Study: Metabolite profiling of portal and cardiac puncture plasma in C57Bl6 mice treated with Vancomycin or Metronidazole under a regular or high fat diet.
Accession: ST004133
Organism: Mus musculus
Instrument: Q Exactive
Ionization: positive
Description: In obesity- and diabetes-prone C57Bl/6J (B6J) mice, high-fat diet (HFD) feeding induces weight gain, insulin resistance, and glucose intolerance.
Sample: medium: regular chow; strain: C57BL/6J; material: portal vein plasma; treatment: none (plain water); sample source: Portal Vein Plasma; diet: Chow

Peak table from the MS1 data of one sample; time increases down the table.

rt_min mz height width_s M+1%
5.90 318.277 2.7e5 5 23
5.90 302.303 2.8e5 3 20
5.90 277.087 2.1e5 5 -
5.90 314.339 1.9e5 7 -
5.91 158.026 1.0e6 22 -
5.91 430.386 2.8e5 3 -
5.92 245.184 8.4e5 4 13
5.92 348.323 5.6e5 5 29
5.92 549.384 2.3e5 7 -
5.92 570.116 1.3e6 3 30
5.92 226.142 1.3e6 7 14
5.93 496.014 2.4e5 6 -
5.94 246.093 4.0e5 3 12
5.94 224.111 1.9e5 5 -
5.95 216.031 1.2e6 4 9
5.95 230.246 7.1e5 3 16
5.95 284.329 5.3e5 3 24
5.95 309.055 2.5e6 4 11
5.95 80.024 6.9e5 1 -
5.95 331.037 1.9e5 4 -
5.96 231.169 1.4e6 4 11
5.96 102.127 6.2e5 26 -
5.97 529.703 3.1e5 9 84
5.97 198.184 4.5e5 67 -
5.98 146.979 1.7e6 7 -
5.98 172.205 2.1e5 3 16
5.99 83.060 5.9e5 21 -
5.99 87.055 2.7e5 28 -
5.99 144.981 2.5e6 22 -
5.99 339.204 5.1e5 4 24
5.99 314.303 2.5e5 3 27
5.99 583.072 2.2e5 7 -
6.00 218.047 1.2e6 4 9
6.00 124.086 4.1e5 18 -
6.01 509.157 1.1e6 4 -
6.01 156.032 3.8e5 5 -
6.01 382.656 1.9e5 6 57
6.02 563.724 2.2e5 8 94
6.02 510.161 2.6e5 4 -
6.03 630.164 3.4e5 2 27
6.03 510.355 2.8e5 6 -
6.03 182.189 2.5e5 5 7
6.03 282.047 2.3e5 4 -
6.04 217.153 1.8e6 5 10
6.04 186.221 3.8e5 4 14
6.04 465.811 2.6e5 3 -
6.04 353.220 1.7e6 3 21
6.04 81.017 1.4e6 2 -
6.04 202.215 5.4e5 3 15
6.04 467.809 2.9e5 3 -
6.05 773.154 3.0e5 2 40
6.05 409.063 8.4e5 3 -
6.06 306.240 2.0e5 2 -
6.06 246.093 2.1e5 4 -
6.06 597.747 2.0e5 7 103
6.07 425.037 3.4e5 3 -
6.07 510.690 2.1e5 6 -
6.07 302.212 8.4e5 3 19
6.07 163.132 6.1e5 73 -
6.08 145.169 3.2e5 33 -
6.08 544.379 2.6e5 7 -
6.08 295.285 6.0e5 1 14
6.08 139.122 3.8e5 31 -
6.08 686.463 1.9e5 2 33
6.08 364.118 3.7e5 1 -
6.08 342.137 3.7e5 1 -
6.09 228.267 2.2e6 3 13
6.09 146.979 1.5e6 9 -
6.09 81.017 1.3e6 6 -
6.09 140.070 4.1e5 3 7
6.09 183.091 2.2e5 3 -
6.10 250.078 1.3e6 5 -
6.10 171.185 4.8e5 31 -
6.10 202.052 3.9e5 4 -
6.11 432.277 1.3e6 5 21
6.11 300.197 1.0e6 3 17
6.11 430.227 5.9e5 3 20
6.12 544.713 2.5e5 6 -
6.12 214.084 2.0e5 2 -
6.13 228.096 1.0e6 5 11
6.13 477.167 3.3e5 3 23
6.13 628.323 3.3e5 4 -
6.13 300.287 3.2e5 5 20
6.13 173.106 3.3e5 4 11
6.13 254.210 2.0e5 3 -
6.14 223.106 1.5e6 4 12
6.14 516.298 9.4e5 6 23
6.14 101.070 4.7e5 18 -
6.14 201.112 3.0e5 3 14
6.15 525.031 2.2e5 6 18
6.15 338.084 4.4e5 6 15
6.15 292.225 1.9e5 4 22
6.16 173.077 3.1e5 7 -
6.16 124.086 4.9e5 11 -
6.16 124.075 2.8e5 3 -
6.16 167.153 2.0e5 32 14
6.17 221.044 2.1e5 4 -
6.17 559.052 1.9e5 3 -
6.17 104.061 4.8e5 1 -
6.17 264.078 2.9e5 3 -
6.18 102.127 7.6e5 11 -
6.18 274.181 4.6e5 2 19
6.18 100.111 2.5e5 64 -
6.19 365.102 8.8e5 3 -
6.19 474.203 5.5e5 2 35
6.19 105.064 2.5e5 1 -
6.19 173.200 2.2e5 26 -
6.19 126.021 2.2e6 1 -
6.19 232.062 1.6e6 3 -
6.19 103.053 1.2e6 2 -
6.19 86.059 7.8e5 3 -
6.19 354.135 5.0e5 2 -
6.19 204.015 4.8e5 2 -
6.19 342.136 3.5e5 1 -
6.19 162.075 2.5e5 1 -
6.20 277.087 1.7e6 3 9
6.20 189.122 5.4e5 2 -
6.20 79.022 4.6e5 2 -
6.20 343.121 1.2e6 2 -
6.20 77.037 8.5e5 3 -
6.20 105.064 7.0e5 2 -
6.21 369.381 9.1e5 2 -
6.21 639.765 7.0e5 2 -
6.21 91.053 3.4e5 1 -
6.22 398.161 4.4e5 3 -
6.23 123.060 1.2e6 3 -
6.23 91.053 8.7e5 2 -
6.23 120.079 3.9e5 2 -
6.24 118.064 2.4e6 2 -
6.24 78.045 1.9e6 3 -
6.24 246.071 1.3e6 3 -
6.24 107.049 7.2e5 2 -
6.24 78.044 5.8e5 2 -
6.24 417.128 2.7e6 4 -
6.24 144.080 1.7e6 3 -
6.24 639.760 1.5e6 2 -
6.24 408.197 1.4e6 3 -
6.24 159.941 1.6e6 2 -
6.24 120.056 6.8e5 3 -
6.25 207.055 2.2e6 3 -
6.25 159.939 1.4e6 3 -
6.26 454.075 2.2e6 2 -
6.27 265.080 1.3e6 4 -
6.28 108.011 2.7e6 4 -
6.28 127.021 2.4e6 4 -
6.28 376.048 2.2e6 3 -
6.28 273.017 7.9e5 3 -
6.28 143.048 6.7e5 3 -
6.28 751.087 2.4e5 2 -
6.29 194.036 1.0e6 3 -
6.29 773.070 8.6e5 2 -
6.29 146.979 8.0e5 6 -
6.29 213.059 6.1e5 3 -
6.29 196.033 3.5e5 2 -
6.29 278.209 3.4e5 2 -
6.29 252.033 2.6e5 2 -
6.29 167.048 2.9e6 2 -
6.29 626.075 2.2e6 2 14
6.29 211.062 1.3e6 3 -
6.29 523.045 1.2e6 3 -
6.30 398.030 1.5e6 4 -
6.30 195.122 1.1e6 18 -
6.30 130.158 9.0e5 7 -
6.30 127.018 7.7e5 5 -
6.30 151.096 7.0e5 18 -
6.30 83.060 5.2e5 18 -
6.30 232.168 4.0e5 1 -
6.30 96.371 2.4e5 1 -
6.30 218.063 2.1e5 1 -
6.30 333.124 5.7e5 3 -
6.30 198.184 4.2e5 20 -
6.30 192.088 2.6e5 1 -
6.30 466.326 2.6e5 2 -
6.30 378.044 2.1e5 2 -
6.30 230.063 1.9e5 1 -
6.31 235.070 2.6e5 2 -
6.31 112.050 2.3e5 2 -
6.31 324.056 2.0e5 2 -
6.31 219.075 1.0e6 3 15
6.31 256.174 2.1e5 10 -
6.32 502.290 1.9e6 3 31
6.32 319.109 5.0e5 3 -
6.32 149.999 3.8e5 3 -
6.32 171.185 6.1e5 19 -
6.32 240.179 2.6e5 6 -
6.32 173.200 2.3e5 18 -
6.32 237.085 2.2e5 8 -
6.32 169.985 9.0e5 3 -
6.32 286.272 4.8e5 3 -
6.32 520.693 1.9e5 2 -
6.32 573.728 1.9e5 3 115
6.33 139.122 4.8e5 19 -
6.33 122.096 4.3e5 17 -
6.33 140.999 3.2e5 20 -
6.33 467.294 1.8e5 2 -
6.34 216.068 3.0e6 3 10
6.34 143.154 3.7e5 18 -
6.34 257.094 2.3e5 3 -
6.34 80.020 1.9e5 6 -
6.34 173.077 3.2e5 9 -
6.35 239.147 4.1e5 17 -
6.35 145.169 3.4e5 10 -
6.35 300.199 2.3e5 18 -
6.35 130.060 2.1e5 6 -
6.35 605.918 2.0e5 2 72
6.35 438.295 5.3e5 3 28
6.35 173.164 5.1e5 3 -
6.35 132.101 3.3e5 4 -
6.36 327.065 1.3e6 3 11
6.36 204.058 6.6e5 3 -
6.36 476.304 1.2e6 4 25
6.36 102.127 1.0e6 10 -
6.36 423.268 6.9e5 3 29
6.36 500.273 4.0e5 3 30
6.37 123.091 1.9e5 10 -
6.37 191.081 1.3e6 4 11
6.37 255.078 7.1e5 3 17
6.37 207.112 4.5e5 3 -
6.37 173.070 3.8e5 3 -
6.37 217.103 3.2e5 8 -
6.37 359.161 2.2e5 3 -
6.37 100.075 2.2e5 18 -
6.37 548.272 2.0e5 3 22
6.38 81.017 9.9e5 4 -
6.38 183.068 8.0e5 4 -
6.38 478.290 2.6e6 3 27
6.38 360.147 3.3e5 7 -
6.38 481.259 2.3e5 3 18
6.39 204.039 5.1e5 2 -
6.39 192.088 2.3e5 3 -
6.39 221.091 2.9e6 3 11
6.39 560.324 1.2e6 6 26
6.39 565.279 3.9e5 5 -
6.39 544.166 3.0e5 3 15
6.39 579.190 2.3e5 2 -
6.39 235.070 2.2e5 4 -
6.40 104.061 5.0e5 4 -
6.40 606.136 4.7e5 3 33
6.40 193.096 2.6e5 5 -
6.40 138.091 4.7e5 4 9
6.40 103.053 2.0e5 2 -
6.40 167.015 1.9e5 4 -
6.40 281.111 1.9e5 3 -
6.41 226.052 2.5e6 4 11
6.41 121.064 1.0e6 3 9
6.41 121.087 1.9e5 4 -
6.41 425.078 1.5e6 4 20
6.41 604.141 1.5e6 3 34
6.41 504.304 6.5e5 3 -
6.41 204.040 3.8e5 5 -
6.41 203.052 7.5e5 5 -
6.41 626.122 4.7e5 3 29
6.42 480.306 2.3e6 3 24
6.42 204.044 8.4e5 4 -
6.42 128.081 2.4e5 3 -
6.43 81.017 9.0e5 8 -
6.43 124.086 4.8e5 19 -
6.43 272.231 2.5e5 3 -
6.44 246.015 1.0e6 6 10
6.44 365.103 4.6e5 7 -
6.44 244.225 2.4e5 3 -
6.44 468.306 2.3e5 3 20
6.44 512.464 2.3e5 3 -
6.44 264.050 5.2e5 3 8
6.44 205.096 4.6e5 3 14
6.44 184.063 2.0e5 5 -
6.45 158.026 8.7e5 21 -
6.45 126.021 1.1e6 5 -
6.45 315.135 6.4e5 3 22
6.46 385.376 2.8e5 3 -
6.47 476.272 8.8e5 3 23
6.47 443.295 1.7e6 3 24
6.47 441.279 4.0e5 3 -
6.48 639.331 5.8e5 3 52
6.48 762.459 5.7e5 2 40
6.48 220.135 2.1e5 3 -
6.48 120.080 1.6e6 3 -
6.48 77.293 3.0e5 3 -
6.49 353.142 7.6e5 4 24
6.49 617.349 5.6e5 2 37
6.49 312.186 3.1e5 3 -
6.49 90.275 2.3e5 3 -
6.49 264.194 2.3e5 4 -
6.50 409.288 1.9e6 6 -
6.50 450.285 3.9e5 4 -
6.50 116.106 2.1e5 15 -
6.50 272.206 9.2e5 4 15
6.51 171.148 2.2e6 4 11
6.51 367.267 2.1e5 4 -
6.51 430.308 4.9e5 5 -
6.52 449.281 1.9e6 5 -
6.52 101.070 7.0e5 18 -
6.52 410.291 5.2e5 6 -
6.52 106.823 3.6e5 5 -
6.52 240.179 2.0e5 5 -
6.52 204.038 1.9e5 7 -
6.52 218.047 1.9e5 4 -
6.52 156.101 4.5e5 5 -
6.52 146.153 4.1e5 3 -
6.52 128.106 4.1e5 6 7
6.53 100.111 7.5e5 4 -
6.53 394.182 6.5e5 6 20
6.53 90.976 4.3e5 9 -
6.53 167.153 4.0e5 20 -
6.53 214.154 5.2e5 5 -
6.53 173.077 3.6e5 4 -
6.53 217.103 1.9e5 5 -
6.54 399.305 8.0e5 3 22
6.55 427.269 4.4e5 1 -
6.55 114.061 1.9e5 2 -
6.56 200.073 6.4e5 2 7
6.56 201.068 2.8e5 3 -
6.56 473.208 2.0e5 3 34
6.57 456.402 2.7e5 2 30
6.58 790.566 2.7e6 3 50
6.58 790.603 1.4e6 3 48
6.58 249.105 1.3e6 3 10
6.58 115.062 8.5e5 3 3
6.58 520.330 7.6e5 4 30
6.58 289.045 4.8e5 3 -
6.58 86.071 3.9e5 3 -
6.58 291.043 2.3e5 3 -
6.58 160.132 3.5e5 3 -
6.59 115.069 2.7e6 2 8
6.59 354.182 4.9e5 3 22
6.59 766.603 2.3e5 3 -
6.59 454.386 2.0e5 3 44
6.60 766.568 1.6e6 3 45
6.60 173.070 8.0e5 3 13
6.60 415.300 5.4e5 3 24
6.61 604.350 7.6e5 5 27
6.61 764.551 2.7e5 5 62
6.61 89.615 2.6e5 3 -
6.62 794.597 1.9e6 5 48
6.62 86.949 1.0e6 1 -
6.62 89.617 3.9e5 2 -
6.63 87.060 5.2e5 1 9
6.63 427.386 2.9e5 3 28
6.64 792.582 2.2e6 3 47
6.64 796.576 1.4e6 4 47
6.65 159.091 7.5e5 3 11
6.65 794.559 4.4e5 4 46
6.65 146.059 3.0e5 3 -
6.65 146.091 2.6e5 3 -
6.65 796.612 8.6e5 4 -
6.65 227.078 3.8e5 3 22
6.65 157.075 2.2e5 3 -
6.65 132.080 2.1e5 3 -
6.65 249.059 1.9e5 4 -
6.65 87.061 1.9e6 3 -
6.65 87.060 1.5e6 3 3
6.65 792.545 6.5e5 3 54
6.65 783.594 5.2e5 2 -
6.65 87.396 4.9e5 1 -
6.65 195.638 3.2e5 2 -
6.66 86.726 6.4e5 3 -
6.66 778.531 5.2e5 2 67
6.66 86.724 4.0e5 2 -
6.66 276.099 2.8e5 3 -
6.66 428.371 1.2e6 3 24
6.66 87.507 6.9e5 1 -
6.66 768.546 4.3e5 3 -
6.66 797.616 3.9e5 4 31
6.67 234.068 2.3e6 3 10
6.67 427.358 6.0e5 3 -
6.68 426.355 2.4e6 3 -
6.68 798.591 6.0e5 3 52
6.69 87.174 1.6e6 3 -
6.69 87.172 1.1e6 3 -
6.69 87.285 8.0e5 3 -
6.69 87.620 3.9e5 1 -
6.69 87.509 2.9e6 3 -
6.69 87.508 2.2e6 3 -
6.69 790.614 1.8e6 3 -
6.69 742.569 6.8e5 4 45
6.69 196.646 4.8e5 3 -
6.69 787.520 4.4e5 3 -
6.69 117.065 3.6e5 4 -
6.69 196.897 2.2e5 3 -
6.69 301.119 2.0e5 3 -
6.69 84.282 1.3e6 1 -
6.69 770.595 5.6e5 5 -
6.69 87.619 4.3e5 3 -
6.70 87.622 4.0e5 2 -
6.70 380.253 2.9e5 3 -
6.70 84.393 1.3e6 1 -
6.70 770.561 1.0e6 4 54
6.70 791.617 3.8e5 3 -
6.70 399.355 1.9e5 2 -
6.71 209.091 4.5e5 3 -
6.71 771.600 2.8e5 3 -
6.72 425.343 2.0e5 2 -
6.73 424.339 5.6e5 4 -
6.73 159.944 2.0e5 2 -
6.73 84.619 1.1e6 5 -
6.74 84.507 2.6e6 5 -
6.74 184.072 1.5e6 11 -
6.74 84.505 1.3e6 2 -
6.74 189.639 8.7e5 5 -
6.74 84.617 5.8e5 6 -
